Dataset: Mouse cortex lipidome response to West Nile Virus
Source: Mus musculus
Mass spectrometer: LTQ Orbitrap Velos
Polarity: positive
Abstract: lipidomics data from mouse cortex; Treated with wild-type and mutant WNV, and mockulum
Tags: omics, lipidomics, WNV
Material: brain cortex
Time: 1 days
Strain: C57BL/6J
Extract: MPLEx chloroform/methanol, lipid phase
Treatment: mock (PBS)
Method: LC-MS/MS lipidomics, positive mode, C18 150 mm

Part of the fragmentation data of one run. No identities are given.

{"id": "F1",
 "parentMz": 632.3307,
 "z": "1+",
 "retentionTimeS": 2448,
 "ms2": [[163.132,19],[164.113,4],[179.172,8],[294.206,4],[311.275,5],[314.204,5],[347.666,4],[395.892,4],[428.178,6],[440.469,6],[441.408,7],[447.229,3],[492.826,3],[512.374,5],[518.360,10],[520.282,16],[527.473,6],[528.362,14],[531.418,4],[544.395,14],[547.090,3],[548.089,4],[555.137,4],[561.226,4],[562.232,21],[563.069,8],[571.322,8],[576.213,100],[577.732,5],[589.460,12],[595.865,4],[597.593,6],[598.622,4],[614.247,7],[619.139,5],[622.203,4]]}

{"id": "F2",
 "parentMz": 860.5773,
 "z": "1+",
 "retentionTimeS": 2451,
 "ms2": [[208.019,6],[388.332,2],[504.154,5],[510.326,4],[511.228,3],[521.265,3],[522.216,2],[540.234,3],[630.593,2],[651.996,2],[653.515,11],[655.404,2],[673.540,12],[674.611,11],[675.635,100],[676.549,3],[693.492,3],[706.778,2],[719.618,5],[720.520,4],[744.467,3],[761.313,2],[762.564,10],[773.528,52],[774.437,5],[775.501,14],[777.483,3],[787.143,3],[797.879,3],[801.395,7],[802.219,3],[815.576,3],[817.454,8],[818.423,4],[842.550,8],[843.448,5]]}

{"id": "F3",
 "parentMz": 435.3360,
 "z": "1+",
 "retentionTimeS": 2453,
 "ms2": [[98.984,100],[100.989,2],[128.954,2],[149.022,3],[150.026,2],[151.026,1],[154.122,27],[171.149,27],[208.953,4],[210.949,18],[212.946,7],[229.003,2],[322.916,2],[418.297,2]]}

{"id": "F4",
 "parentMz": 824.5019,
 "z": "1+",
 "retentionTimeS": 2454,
 "ms2": [[124.999,5],[152.006,9],[164.006,34],[165.010,7],[167.979,5],[184.073,100],[185.077,4],[219.174,66],[220.177,38],[221.180,10],[241.156,11],[242.160,4],[243.162,4],[245.150,5],[246.154,4],[270.182,7],[282.146,15],[283.150,9],[294.315,6],[325.151,25],[326.154,24],[327.157,7],[368.157,37],[369.160,39],[370.164,14],[371.175,5],[386.167,13],[387.170,13],[388.175,4],[586.322,4],[587.326,19],[588.330,23],[606.337,4],[767.427,4],[768.444,5],[824.503,35]]}

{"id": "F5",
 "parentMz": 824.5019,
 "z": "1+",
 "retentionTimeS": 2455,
 "ms2": [[184.067,5],[241.988,2],[245.099,3],[271.265,3],[325.252,10],[326.132,4],[327.210,4],[368.143,16],[369.170,21],[370.302,12],[382.227,10],[383.146,9],[383.983,3],[386.214,11],[387.166,11],[388.084,6],[482.368,3],[549.669,4],[550.403,2],[586.422,16],[587.337,70],[588.311,100],[589.268,6],[590.584,7],[602.298,4],[604.393,6],[605.352,32],[606.322,41],[641.462,5],[683.623,6],[765.515,19],[767.482,15],[768.449,50],[769.266,3],[806.650,35],[824.500,69]]}

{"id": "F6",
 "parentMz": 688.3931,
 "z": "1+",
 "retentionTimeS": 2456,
 "ms2": [[319.372,23],[350.270,33],[363.327,34],[365.391,20],[405.248,93],[429.091,27],[431.114,43],[432.020,35],[433.108,41],[434.501,22],[441.286,22],[485.808,31],[500.521,19],[530.682,25],[557.942,26],[575.199,32],[583.715,31],[590.632,19],[600.681,23],[603.146,80],[604.404,37],[618.219,61],[623.510,28],[625.484,26],[626.374,29],[628.440,22],[629.512,21],[630.311,20],[631.031,21],[645.422,31],[658.038,79],[660.404,30],[669.728,72],[670.531,98],[671.486,30],[679.151,100]]}

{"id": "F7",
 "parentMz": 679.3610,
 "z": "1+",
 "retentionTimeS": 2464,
 "ms2": [[259.212,13],[321.313,14],[322.364,70],[340.068,100],[341.161,49],[385.406,14],[417.326,21],[435.212,23],[469.195,14],[471.522,22],[482.195,18],[496.120,19],[504.559,14],[511.117,48],[525.171,22],[535.111,19],[538.191,21],[539.269,49],[553.397,29],[576.789,16],[579.348,15],[580.612,21],[581.390,57],[591.330,15],[595.154,40],[597.017,14],[609.282,18],[622.534,17],[623.303,27],[630.106,30],[631.615,16],[645.355,15],[660.850,58],[661.712,53],[662.521,60],[663.445,13]]}

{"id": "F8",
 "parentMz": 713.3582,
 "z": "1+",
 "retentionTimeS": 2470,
 "ms2": [[244.307,5],[247.142,6],[329.113,12],[339.966,6],[361.378,8],[397.131,8],[429.018,15],[431.317,16],[448.451,6],[451.386,7],[570.522,10],[573.140,6],[589.552,26],[591.489,9],[592.825,41],[593.755,12],[614.526,8],[615.584,57],[618.869,6],[628.159,27],[637.299,6],[650.276,100],[650.907,6],[652.746,13],[655.604,6],[666.715,6],[667.643,6],[669.027,8],[670.496,9],[677.309,5],[681.319,6],[684.102,8],[694.503,48],[695.430,17],[696.473,26],[703.562,8]]}

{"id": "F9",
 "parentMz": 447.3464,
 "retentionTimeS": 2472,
 "ms2": [[99.071,4],[134.975,2],[141.079,13],[148.955,5],[151.098,2],[170.093,7],[203.953,2],[207.976,16],[211.153,6],[239.854,3],[241.124,2],[242.226,2],[244.154,2],[287.870,2],[289.140,20],[290.192,2],[293.228,4],[304.185,2],[306.243,2],[307.169,16],[308.138,2],[321.314,4],[323.124,3],[343.178,2],[363.139,7],[364.254,35],[365.325,6],[366.024,3],[373.162,2],[387.294,2],[392.282,4],[401.403,3],[402.367,5],[429.234,16],[430.309,100],[431.391,10]]}

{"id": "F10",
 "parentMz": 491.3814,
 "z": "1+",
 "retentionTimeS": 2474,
 "ms2": [[140.007,1],[142.023,4],[165.028,2],[170.096,3],[171.104,2],[172.112,1],[181.059,13],[184.111,6],[193.059,6],[206.072,1],[207.075,2],[208.070,25],[209.092,1],[210.085,17],[222.085,7],[235.080,3],[284.295,1],[294.279,1],[334.347,1],[350.341,51],[351.344,4],[352.348,5],[359.342,2],[380.288,2],[390.273,17],[407.288,6],[408.283,100],[436.356,3],[438.362,1],[446.335,4],[472.353,1],[473.347,59],[474.331,76]]}

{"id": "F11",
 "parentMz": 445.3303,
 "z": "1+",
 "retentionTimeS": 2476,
 "ms2": [[83.118,1],[99.131,2],[139.034,9],[154.033,2],[170.142,9],[206.080,20],[207.964,4],[240.227,2],[255.089,1],[287.151,2],[288.969,6],[305.246,1],[307.160,8],[310.253,1],[341.148,2],[357.293,3],[359.868,2],[362.323,48],[363.284,5],[371.244,1],[400.145,1],[409.460,1],[417.344,1],[418.375,2],[423.756,1],[428.336,100],[429.338,20]]}

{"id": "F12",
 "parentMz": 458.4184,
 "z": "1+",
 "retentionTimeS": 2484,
 "ms2": [[156.102,7],[174.060,51],[175.032,1],[233.092,2],[325.241,100],[326.191,5],[429.382,1],[440.399,12],[441.408,2],[442.321,1],[458.424,75]]}

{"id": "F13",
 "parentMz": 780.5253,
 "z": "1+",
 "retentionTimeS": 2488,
 "ms2": [[184.089,15],[227.133,3],[269.064,4],[291.044,4],[293.954,5],[336.037,3],[339.290,4],[358.900,5],[389.123,6],[392.392,3],[429.312,4],[452.067,4],[500.476,4],[501.364,8],[504.444,6],[512.475,5],[562.411,10],[595.562,3],[598.413,7],[607.224,4],[632.782,4],[639.620,100],[640.246,7],[665.183,5],[682.692,20],[693.521,3],[719.636,12],[720.454,17],[721.580,54],[724.508,13],[736.022,9],[737.610,38],[748.611,5],[759.112,7],[762.561,27],[763.496,21]]}

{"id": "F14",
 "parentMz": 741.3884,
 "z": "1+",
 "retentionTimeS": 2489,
 "ms2": [[184.095,6],[311.225,5],[323.149,5],[437.422,8],[449.268,10],[459.259,4],[460.379,4],[463.333,8],[485.339,6],[495.114,7],[503.183,6],[534.431,4],[557.356,4],[568.735,5],[586.616,4],[599.877,5],[600.515,7],[642.860,25],[643.702,17],[645.183,4],[651.532,7],[655.796,7],[656.642,8],[659.543,6],[662.783,5],[665.658,8],[667.460,11],[678.377,100],[680.457,6],[681.524,78],[682.425,24],[697.543,4],[705.657,5],[722.513,19],[723.763,28],[724.668,6]]}

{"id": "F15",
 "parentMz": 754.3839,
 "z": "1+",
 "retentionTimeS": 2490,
 "ms2": [[184.116,5],[312.137,6],[339.982,9],[355.211,4],[371.268,7],[379.388,7],[390.403,5],[393.356,6],[441.432,10],[479.395,6],[497.422,5],[508.527,6],[531.684,6],[538.005,6],[542.861,5],[553.521,6],[613.630,51],[623.184,5],[633.509,7],[634.348,8],[639.691,5],[655.639,100],[656.622,59],[669.388,5],[673.645,5],[685.364,5],[693.350,12],[695.272,39],[705.464,5],[709.631,15],[711.402,22],[715.483,10],[724.896,6],[735.531,32],[736.402,33],[737.541,12]]}

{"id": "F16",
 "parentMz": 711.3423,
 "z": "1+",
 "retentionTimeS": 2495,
 "ms2": [[295.224,2],[329.105,2],[337.402,5],[358.377,1],[373.299,2],[401.180,1],[441.420,1],[479.417,2],[488.754,2],[495.401,1],[503.214,4],[504.275,3],[505.173,5],[527.408,2],[530.536,2],[531.751,2],[556.746,1],[562.872,1],[575.560,2],[585.564,2],[589.844,2],[590.630,2],[591.683,5],[599.548,2],[611.566,3],[612.582,4],[613.750,13],[626.146,5],[649.380,2],[651.260,3],[654.294,1],[655.404,2],[665.553,2],[692.705,9],[693.626,14],[694.355,100]]}

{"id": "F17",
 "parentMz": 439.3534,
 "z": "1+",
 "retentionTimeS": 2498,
 "ms2": [[137.141,8],[169.138,5],[197.205,9],[207.049,4],[211.031,4],[213.013,14],[241.143,4],[267.242,8],[275.218,6],[279.085,5],[291.027,5],[299.148,4],[305.669,10],[311.382,11],[313.359,4],[319.284,16],[322.209,4],[324.996,42],[327.010,19],[337.408,9],[354.089,17],[357.059,8],[366.376,7],[376.261,4],[377.436,5],[379.317,4],[381.136,16],[382.075,9],[383.280,27],[393.336,5],[394.256,22],[395.486,11],[403.349,5],[407.464,5],[421.353,100],[422.407,12]]}

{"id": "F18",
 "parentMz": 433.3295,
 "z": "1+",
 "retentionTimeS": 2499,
 "ms2": [[85.061,19],[99.097,10],[127.019,41],[141.046,55],[148.983,7],[208.857,3],[210.888,4],[275.055,100],[288.337,7],[289.107,84],[293.181,14],[307.114,14],[318.938,5],[320.876,33],[322.052,2],[322.928,25],[324.052,2],[350.329,1],[377.115,1],[415.375,2],[416.302,3]]}

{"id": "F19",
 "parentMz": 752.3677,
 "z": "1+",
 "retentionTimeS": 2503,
 "ms2": [[184.023,33],[254.198,7],[328.120,7],[358.780,8],[360.264,6],[361.212,11],[369.342,10],[385.117,5],[389.221,16],[392.377,6],[411.221,5],[449.918,7],[452.235,5],[497.537,15],[533.600,7],[572.334,6],[606.643,5],[607.629,6],[609.428,6],[611.585,18],[642.362,7],[653.610,100],[654.586,14],[655.277,5],[657.173,5],[677.545,8],[688.486,7],[691.659,10],[706.502,7],[709.571,6],[716.210,7],[733.535,22],[734.388,14],[735.086,10],[735.697,14],[743.604,6]]}

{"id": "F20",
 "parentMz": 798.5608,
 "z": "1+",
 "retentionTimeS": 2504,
 "ms2": [[183.993,24],[185.173,1],[467.275,1],[496.355,5],[505.519,2],[516.518,1],[518.348,1],[542.237,1],[580.477,2],[589.662,1],[656.918,1],[657.589,2],[658.325,3],[664.536,1],[674.579,2],[681.689,1],[696.650,2],[739.601,11],[740.586,4],[754.642,1],[755.561,7],[780.552,100],[798.561,16]]}

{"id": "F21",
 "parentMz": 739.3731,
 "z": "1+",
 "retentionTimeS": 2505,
 "ms2": [[186.002,9],[249.004,7],[261.176,8],[337.263,14],[343.124,8],[375.233,15],[378.388,37],[455.422,13],[548.441,11],[582.172,7],[585.520,19],[598.633,9],[605.463,13],[614.806,17],[618.762,25],[619.593,9],[627.782,13],[641.621,33],[648.355,10],[659.614,8],[678.564,9],[679.646,19],[680.741,31],[682.511,19],[683.619,17],[684.247,15],[692.896,16],[694.099,82],[695.182,31],[701.598,10],[702.768,19],[705.617,14],[707.856,18],[720.595,100],[721.698,41],[724.378,13]]}

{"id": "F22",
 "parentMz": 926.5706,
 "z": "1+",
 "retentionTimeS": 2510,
 "ms2": [[100.987,3],[124.937,23],[142.947,20],[219.816,3],[268.745,3],[269.761,3],[275.128,3],[283.018,5],[286.990,32],[378.464,3],[399.706,4],[453.684,3],[509.203,100],[510.205,11],[511.216,62],[615.526,3],[737.506,9],[839.454,70],[840.464,4]]}

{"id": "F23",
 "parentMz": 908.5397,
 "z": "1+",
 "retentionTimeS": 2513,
 "ms2": [[385.280,2],[575.444,1],[649.532,26],[650.401,2],[667.613,2],[723.607,8],[724.509,100],[725.310,2],[768.701,1],[791.383,1],[811.622,5],[822.733,1],[823.615,2],[824.609,13],[852.261,1],[855.646,1],[866.229,2],[878.811,1],[891.446,3]]}

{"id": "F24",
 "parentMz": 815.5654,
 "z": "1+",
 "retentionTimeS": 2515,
 "ms2": [[99.938,11],[140.089,12],[160.136,14],[170.087,10],[184.074,48],[195.036,13],[198.973,25],[401.677,11],[465.235,100],[487.216,45],[509.203,65],[545.238,37],[563.248,18],[717.494,15],[742.873,11]]}

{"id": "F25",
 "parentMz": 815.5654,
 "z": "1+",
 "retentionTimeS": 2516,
 "ms2": [[198.932,17],[219.138,12],[271.111,15],[308.110,15],[437.215,15],[440.357,13],[465.218,64],[485.451,21],[488.180,15],[509.286,31],[527.216,14],[532.205,36],[615.454,14],[621.295,25],[629.357,18],[630.630,57],[640.400,13],[644.348,19],[661.256,15],[674.582,42],[691.663,40],[717.585,100],[728.522,56],[729.711,29],[732.578,11],[741.659,37],[755.470,20],[756.418,17],[769.919,17],[771.729,34],[772.489,57],[783.670,14],[788.240,15],[797.431,72],[800.138,13],[802.047,20]]}

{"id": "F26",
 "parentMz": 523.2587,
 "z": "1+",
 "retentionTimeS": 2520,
 "ms2": [[107.035,2],[117.055,2],[130.989,7],[133.098,1],[140.951,3],[143.990,2],[145.077,2],[147.086,2],[158.967,100],[215.017,44],[253.029,30],[271.066,4],[409.336,1],[415.403,1],[429.298,2],[433.352,4],[438.043,1],[451.387,5],[463.188,1],[465.391,3],[467.218,4],[477.541,1],[478.435,2],[487.692,1],[505.270,19],[506.121,2],[507.118,1]]}

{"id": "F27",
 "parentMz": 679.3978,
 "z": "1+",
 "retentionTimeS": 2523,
 "ms2": [[158.947,16],[236.983,9],[253.897,4],[306.243,8],[311.056,11],[341.249,29],[377.860,10],[441.324,36],[491.417,28],[495.345,8],[510.945,13],[517.940,39],[524.331,18],[533.471,4],[546.302,7],[550.416,6],[553.384,59],[566.083,9],[574.374,9],[586.575,5],[587.421,7],[592.845,30],[594.125,7],[595.243,17],[609.318,34],[620.581,28],[621.426,100],[631.313,18],[643.352,9],[650.152,28],[660.459,87],[661.487,65],[662.251,48]]}

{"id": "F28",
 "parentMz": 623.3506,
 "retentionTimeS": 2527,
 "ms2": [[157.150,3],[159.050,4],[161.133,6],[162.119,3],[169.154,5],[173.046,4],[211.121,6],[225.093,22],[226.051,17],[227.101,8],[229.110,10],[230.130,10],[239.133,20],[240.035,16],[241.039,5],[281.195,6],[282.248,6],[283.147,4],[285.187,4],[297.310,7],[313.213,32],[337.289,13],[338.215,15],[339.248,24],[341.422,3],[351.231,3],[352.192,3],[353.274,4],[367.415,4],[415.244,41],[416.195,100],[417.184,95],[565.399,3],[566.314,12],[567.407,44],[605.476,4]]}

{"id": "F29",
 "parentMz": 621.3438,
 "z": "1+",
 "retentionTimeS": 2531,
 "ms2": [[161.035,5],[173.084,3],[207.005,1],[225.017,16],[229.029,10],[239.051,15],[241.113,1],[271.159,2],[275.024,1],[281.133,4],[285.201,2],[295.160,3],[335.183,3],[337.180,14],[351.193,4],[415.211,100],[433.177,2],[509.306,7],[565.292,29]]}

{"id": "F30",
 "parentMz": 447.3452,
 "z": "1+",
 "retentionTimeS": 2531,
 "ms2": [[83.116,7],[85.059,11],[97.040,2],[141.073,39],[142.084,3],[148.983,8],[154.964,2],[161.056,1],[167.061,1],[171.988,3],[179.017,2],[190.989,1],[208.125,3],[222.103,13],[226.261,2],[240.272,2],[275.266,5],[289.159,46],[291.176,2],[293.169,8],[307.143,100],[315.928,1],[336.112,3],[363.075,2],[364.202,6],[376.173,2],[381.285,2],[387.403,2],[390.123,1],[401.806,2],[405.242,2],[412.366,3],[429.289,13],[430.289,28],[431.189,11],[441.027,1]]}

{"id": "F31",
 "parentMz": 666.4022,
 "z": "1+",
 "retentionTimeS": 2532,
 "ms2": [[95.085,1],[213.164,1],[215.142,4],[223.051,4],[227.200,6],[243.174,1],[271.205,6],[279.114,10],[281.283,3],[335.176,9],[433.152,6],[453.121,7],[509.184,42],[565.246,11],[621.309,100]]}

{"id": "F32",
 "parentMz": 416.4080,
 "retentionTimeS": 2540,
 "ms2": [[133.031,18],[145.130,12],[195.224,9],[206.131,41],[209.217,12],[215.166,13],[277.337,16],[279.265,100],[297.206,40],[315.214,12],[319.172,18],[327.955,36],[330.142,28],[353.081,85],[361.372,36],[370.302,33],[371.948,23],[384.149,26],[388.357,34],[399.472,15]]}

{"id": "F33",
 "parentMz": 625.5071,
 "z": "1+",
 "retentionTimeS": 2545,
 "ms2": [[131.050,10],[142.120,12],[145.184,8],[155.012,12],[157.108,16],[159.106,10],[167.037,11],[168.085,9],[169.108,11],[170.208,11],[171.045,17],[182.135,11],[184.023,10],[185.077,12],[187.087,10],[197.072,14],[199.139,10],[211.144,11],[221.127,14],[225.051,8],[226.922,9],[239.150,28],[240.140,22],[241.170,16],[270.222,10],[293.249,10],[313.306,59],[314.241,100],[315.282,40],[341.222,13],[357.119,8],[367.136,12],[368.320,45],[369.364,16],[551.529,10],[567.349,9]]}

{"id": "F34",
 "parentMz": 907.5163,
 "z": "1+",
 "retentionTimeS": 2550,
 "ms2": [[91.054,2],[93.070,1],[95.085,2],[105.070,1],[109.101,1],[117.069,1],[119.085,1],[120.966,1],[131.085,1],[203.052,3],[265.008,5],[266.012,1],[283.018,100],[284.022,28],[285.023,19],[415.223,1],[416.223,1],[623.502,3],[624.505,3],[625.508,12],[645.483,3],[646.487,4],[647.490,15],[665.499,2]]}

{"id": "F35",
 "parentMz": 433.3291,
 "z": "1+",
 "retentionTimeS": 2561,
 "ms2": [[127.044,24],[141.061,29],[149.002,21],[208.965,8],[210.969,9],[212.965,1],[273.058,1],[274.068,2],[275.084,55],[289.152,63],[289.849,1],[293.082,9],[307.205,13],[318.950,17],[320.923,100],[321.951,6],[322.880,66],[323.828,5],[349.262,2],[350.280,2],[363.399,1],[373.135,1],[377.091,3],[377.740,1],[381.455,1],[397.112,2],[405.364,1],[415.366,11],[416.370,5]]}

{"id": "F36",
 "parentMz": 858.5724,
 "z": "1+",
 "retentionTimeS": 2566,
 "ms2": [[207.938,6],[269.260,1],[401.954,1],[437.286,2],[469.238,3],[496.990,2],[524.541,4],[530.275,2],[534.444,2],[548.407,2],[570.533,4],[651.527,14],[652.403,2],[673.584,100],[691.574,7],[717.810,1],[718.434,5],[720.325,1],[739.771,2],[745.570,3],[760.557,22],[771.553,52],[799.432,3],[800.656,2],[802.647,2],[815.436,2],[831.847,1],[839.852,1],[841.426,3],[842.405,4]]}

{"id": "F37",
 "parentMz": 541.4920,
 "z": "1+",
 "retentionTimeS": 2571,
 "ms2": [[201.054,5],[209.062,4],[228.169,5],[233.097,3],[244.885,6],[260.157,3],[269.035,5],[293.176,5],[315.165,5],[318.291,3],[326.372,5],[355.348,5],[356.127,4],[390.336,6],[398.158,4],[412.946,4],[418.353,5],[420.999,4],[430.525,3],[434.745,3],[438.251,4],[440.133,3],[451.325,10],[453.320,8],[456.222,8],[475.449,6],[478.411,4],[481.400,5],[482.023,4],[483.455,4],[495.725,6],[496.408,18],[498.552,4],[499.312,6],[524.189,100],[525.257,7]]}

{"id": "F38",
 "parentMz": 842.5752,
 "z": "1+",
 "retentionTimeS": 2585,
 "ms2": [[184.134,3],[219.111,3],[451.289,12],[463.269,11],[472.381,7],[485.020,15],[486.490,8],[490.414,2],[505.241,4],[513.112,6],[524.465,2],[544.748,7],[546.923,7],[575.345,6],[597.423,2],[598.464,3],[622.487,100],[625.514,9],[643.390,7],[655.947,14],[657.707,9],[659.675,4],[661.643,5],[662.517,57],[672.369,4],[680.661,7],[742.409,3],[744.674,9],[754.853,3],[755.607,14],[757.519,3],[775.577,9],[783.657,14],[806.653,14],[814.550,5],[824.694,59]]}

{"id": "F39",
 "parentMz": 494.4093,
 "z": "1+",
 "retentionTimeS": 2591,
 "ms2": [[226.964,30],[240.232,28],[266.181,22],[384.081,29],[396.455,11],[439.337,100],[458.334,40],[474.795,44],[476.439,86]]}

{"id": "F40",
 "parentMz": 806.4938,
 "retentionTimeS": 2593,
 "ms2": [[241.125,8],[370.182,54],[588.365,100],[589.051,5],[665.556,3]]}
